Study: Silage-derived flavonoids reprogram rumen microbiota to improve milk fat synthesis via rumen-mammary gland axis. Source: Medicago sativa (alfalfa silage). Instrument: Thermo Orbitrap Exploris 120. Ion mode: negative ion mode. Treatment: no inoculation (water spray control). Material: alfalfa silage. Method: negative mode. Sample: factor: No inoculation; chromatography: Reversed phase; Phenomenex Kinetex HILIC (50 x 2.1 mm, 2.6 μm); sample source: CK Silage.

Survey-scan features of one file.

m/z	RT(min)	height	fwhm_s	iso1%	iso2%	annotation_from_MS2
104.6133	4.34	1.1e7	7	-	-
433.2577	4.34	1.0e7	3	25	-	C25H37O6-
941.5064	4.35	2.6e8	7	53	18
257.1747	4.35	1.6e7	3	16	-
521.2661	4.36	2.2e7	6	56	-
992.5235	4.36	1.6e7	5	100	-
157.1226	4.36	1.5e7	3	10	-
287.2215	4.36	1.1e7	6	17	-	C16H31O4-
313.2370	4.38	5.2e7	6	20	2
309.1331	4.38	1.6e7	6	20	-
616.2530	4.40	8.3e6	8	60	-
369.1206	4.44	1.4e8	6	16	4
265.1468	4.44	1.1e7	19	-	-	C12H25O4S-
235.1693	4.45	3.2e7	3	16	-
275.2004	4.46	1.0e8	3	20	2	C18H27O2-
585.4138	4.46	1.4e7	4	39	-
609.4112	4.46	8.1e6	3	42	13
293.2105	4.46	1.4e9	4	20	2
587.4293	4.46	9.0e7	3	38	8
329.1874	4.46	5.8e7	4	20	34
291.1955	4.48	3.4e8	5	19	-	C18H27O3-
309.2057	4.48	8.2e7	3	19	2	C18H29O4-
603.4242	4.48	2.8e7	2	40	9
765.4399	4.48	1.3e7	5	44	12
345.1820	4.49	1.7e7	3	21	33
89.0240	4.50	5.0e7	6	-	-	C3H5O3-
285.2060	4.51	1.5e7	3	16	-
190.2575	4.51	9.7e6	3	10	-
795.4503	4.53	7.2e7	5	45	13	C42H67O14-
89.0240	4.53	4.9e7	2	-	-	C3H5O3-
372.2737	4.53	4.0e7	5	23	3
348.2294	4.53	2.3e7	4	19	29
356.2790	4.53	1.1e7	3	23	-
331.2031	4.55	2.9e7	6	19	34
295.2263	4.56	6.7e8	6	20	2	C18H31O3-
591.4607	4.56	2.9e7	2	39	10
315.2526	4.56	2.1e7	3	19	-	C18H35O4-
1067.5385	4.58	1.6e7	4	56	20	C54H83O21-
381.2629	4.61	3.5e7	4	23	3	C22H37O5-
293.2110	4.62	2.8e8	5	20	-	C18H29O3-
311.2214	4.62	4.5e7	4	18	2
589.4452	4.62	9.6e6	4	38	-
347.1977	4.62	8.6e6	3	20	26	C18H32ClO4-
269.2110	4.62	7.8e6	4	17	-	C16H29O3-
271.2266	4.64	2.9e7	4	17	1	C16H31O3-
406.2943	4.64	2.0e7	4	27	4	C24H40NO4-
89.0240	4.65	5.1e7	11	-	-	C3H5O3-
165.0401	4.65	1.8e7	3	5	7
423.0722	4.65	1.2e7	3	29	49
395.1361	4.66	5.3e8	8	18	3
100.9331	4.66	8.2e6	4	-	-
939.4921	4.67	2.2e7	5	54	19
365.2679	4.67	8.3e6	3	24	-	C22H37O4-
371.1363	4.68	3.6e7	8	17	4	C14H27O9S-
593.4765	4.69	1.2e7	3	36	-
297.2418	4.70	1.0e9	3	20	2	C18H33O3-
595.4919	4.70	7.5e7	3	40	9	C36H67O6-
333.2187	4.70	5.9e7	4	19	31
185.1538	4.70	1.0e7	3	12	-
205.1588	4.71	6.7e7	2	15	1
408.3101	4.73	1.4e7	4	28	5	C24H42NO4-
373.1673	4.73	1.1e7	8	20	-	C18H29O6S-
378.2398	4.73	8.2e6	3	-	-
605.2382	4.74	3.9e7	4	38	9
440.2788	4.74	1.6e7	4	33	5	C27H38NO4-
392.2557	4.74	1.2e7	3	23	31
89.0240	4.75	4.3e7	2	-	-	C3H5O3-
356.2346	4.76	1.4e7	3	20	30
380.2788	4.76	9.7e6	3	26	-
422.2662	4.76	7.7e6	3	26	32
313.2371	4.77	1.5e7	12	19	-	C18H33O4-
633.3984	4.77	1.8e7	6	37	-
89.0240	4.78	4.5e7	4	-	-	C3H5O3-
243.1955	4.78	8.3e6	3	14	-	C14H27O3-
337.2373	4.80	1.0e7	3	23	-	C20H33O4-
249.1850	4.82	9.5e6	3	16	-
345.1692	4.82	8.7e6	8	20	3	C20H25O5-
199.1695	4.85	1.1e8	2	13	1
411.2735	4.85	1.3e7	2	24	4	C23H39O6-
387.2291	4.85	8.9e6	3	23	31
297.2423	4.86	8.6e7	2	19	-
677.3515	4.87	7.5e7	7	39	10	C36H53O12-
299.2577	4.88	3.5e8	3	20	2
599.5234	4.88	2.0e7	3	42	8
239.0586	4.88	3.9e7	3	-	-
335.2345	4.88	3.7e7	3	21	31
497.0909	4.89	4.2e7	3	41	60
223.0274	4.89	3.2e7	3	-	-
410.3259	4.89	1.8e7	4	29	5	C24H44NO4-
547.2330	4.89	1.9e7	4	36	7
358.2503	4.92	3.5e7	3	22	31
382.2946	4.92	1.7e7	3	26	3
263.2006	4.93	4.8e7	3	18	2
543.3307	4.93	2.2e7	5	35	7
810.3969	4.94	1.1e7	9	29	-
275.2005	4.96	1.5e7	4	20	-
809.3935	4.96	2.4e7	8	-	-	C41H61O16-
251.2006	4.98	8.5e6	3	16	-
100.9332	5.02	1.5e7	21	-	-
444.3102	5.02	8.3e6	4	39	-	C27H42NO4-
293.2108	5.03	1.9e8	4	20	2	C18H29O3-
287.2215	5.03	2.8e7	4	19	2	C16H31O4-
277.2158	5.03	1.7e9	4	20	2	C18H29O2-
313.1925	5.03	3.2e7	4	21	32
997.4969	5.03	1.1e7	11	53	20	C50H77O20-
555.4395	5.04	3.3e8	3	40	8
591.2589	5.04	3.6e7	4	40	10
243.1954	5.06	7.6e7	4	15	1	C14H27O3-
271.2268	5.06	2.3e7	4	20	-	C16H31O3-
766.3807	5.06	2.8e7	3	51	41
311.2942	5.07	2.4e7	4	22	2
437.1468	5.07	1.3e7	7	22	4
571.1093	5.09	8.0e7	3	51	66
239.0586	5.09	3.8e7	3	-	-
223.0274	5.09	3.1e7	3	-	-
598.1282	5.09	1.7e7	3	50	36
265.2161	5.09	1.6e7	2	19	-
313.0771	5.09	1.5e7	3	22	14
239.2006	5.10	1.6e7	3	16	-
227.2006	5.12	1.1e8	3	15	1
750.3856	5.13	1.1e8	2	47	41
867.1831	5.13	9.8e6	4	83	93
777.4047	5.14	1.8e7	3	46	14
1027.5071	5.15	9.1e7	4	57	20
253.2161	5.15	2.4e7	3	18	-
311.1672	5.15	2.1e7	12	18	-
543.2823	5.15	1.2e7	12	28	6
734.3909	5.16	2.1e8	3	48	41
761.4099	5.16	3.5e7	2	47	13
376.2839	5.16	2.3e7	4	27	3
81.6000	5.16	9.4e6	2	-	-
365.2446	5.16	8.2e6	3	21	34
426.2762	5.19	2.7e7	3	25	30	C24H41ClNO3-
781.6066	5.19	8.8e6	2	56	14
279.2315	5.19	6.3e8	3	20	2
559.4710	5.19	1.1e8	3	41	8	C36H63O4-
390.2995	5.19	9.9e7	2	26	3
295.2265	5.20	3.6e7	4	20	2	C18H31O3-
315.2082	5.20	2.4e7	3	18	32
453.2951	5.20	1.0e7	4	26	5
813.4925	5.20	8.6e6	3	62	-
269.2111	5.22	1.1e7	5	18	-	C16H29O3-
257.2111	5.23	3.5e7	5	16	2	C15H29O3-
241.2163	5.24	5.5e7	2	17	1
305.2473	5.24	7.9e6	2	20	-
253.2162	5.27	6.9e7	3	17	1
645.1278	5.27	7.8e7	3	58	75
672.1466	5.27	3.2e7	3	58	42
313.0771	5.27	9.3e6	3	20	17
424.2838	5.32	1.1e7	4	29	-	C27H38NO3-
392.3151	5.33	1.3e7	3	27	-
428.2919	5.33	1.1e7	2	26	30
307.2032	5.34	4.0e7	4	18	31
541.3644	5.35	1.1e7	5	34	8
664.5496	5.35	9.5e6	2	46	12
271.2265	5.35	5.4e8	4	18	2	C16H31O3-
543.4608	5.35	1.8e8	2	36	7	C32H63O6-
957.7123	5.35	2.1e7	3	63	-
255.2318	5.36	1.1e8	3	17	1
511.4712	5.36	2.2e7	2	35	7	C32H63O4-
685.4784	5.37	1.2e8	4	42	25	C38H70O8P-
745.4994	5.37	5.6e7	4	43	-	PG 34:2, C40H75O10P [M-H]-
747.5134	5.37	2.2e7	4	39	12
719.4839	5.37	2.1e7	4	38	28	PG 32:1, C38H73O10P [M-H]-
713.5093	5.37	1.8e7	4	44	16	*OCC(COP(=O)(O)OC)O* with * = 2 chains, 36:2 in total, C40H75O8P [M-H]-
711.4940	5.37	1.7e7	4	43	-
683.4631	5.37	8.8e6	4	38	-	C38H68O8P-
793.5108	5.37	1.7e7	20	46	18	SQDG 32:0, C41H78O12S [M-H]-
839.4925	5.37	9.2e6	13	47	25
537.4868	5.37	8.6e6	2	34	7
843.5264	5.37	8.2e6	5	56	-
269.1302	5.38	4.7e7	5	16	1
281.2473	5.38	3.7e7	3	20	2
499.2562	5.40	7.9e6	7	24	-
327.2890	5.43	1.4e7	4	22	2	C20H39O3-
719.1460	5.45	4.4e7	3	64	81
746.1650	5.45	2.3e7	3	65	51
895.3932	5.49	1.1e7	12	51	16	C44H63O19-
368.3152	5.50	8.7e6	4	23	3	C22H42NO3-
404.2919	5.50	7.9e6	4	24	33
325.1828	5.52	2.1e7	17	22	4
837.4792	5.52	2.0e7	12	50	-
293.1779	5.59	3.4e7	11	15	-
604.4691	5.59	1.0e7	6	39	34
517.2788	5.59	9.6e6	9	-	-	C29H41O8-
283.2630	5.61	1.4e7	4	20	3
815.4947	5.62	9.3e7	12	48	17
819.5268	5.62	2.5e7	21	46	17
793.1649	5.62	2.0e7	3	73	94
820.1835	5.62	1.2e7	3	72	57
609.2716	5.63	1.0e7	9	37	8
555.2824	5.65	1.6e7	12	-	-	C25H47O11S-
831.4897	5.66	1.1e7	15	50	16
395.2241	5.66	7.8e6	3	33	6
655.3498	5.70	1.1e7	11	37	-
116.9280	5.78	2.8e7	20	-	-
159.9748	5.78	1.6e7	17	10	-
158.9747	5.79	1.5e8	17	-	-
100.9332	5.79	1.1e8	17	-	-
711.4942	5.79	1.5e7	7	-	-
101.9333	5.79	1.3e7	17	5	-
339.1983	5.80	1.5e7	11	21	4	C19H31O3S-
134.8941	5.80	1.1e7	8	-	-
588.4742	5.84	9.1e6	7	36	33
271.2268	5.87	2.6e7	6	17	2	C16H31O3-
89.0240	5.87	2.4e7	7	-	-	C3H5O3-
299.2580	5.90	8.3e6	4	18	-
712.4799	5.90	7.8e6	6	44	12
277.2162	5.91	4.0e7	4	20	2	C18H29O2-
279.2318	5.91	1.5e7	5	19	-
141.0163	5.93	4.1e7	2	-	-
141.0163	5.96	5.5e7	2	-	-
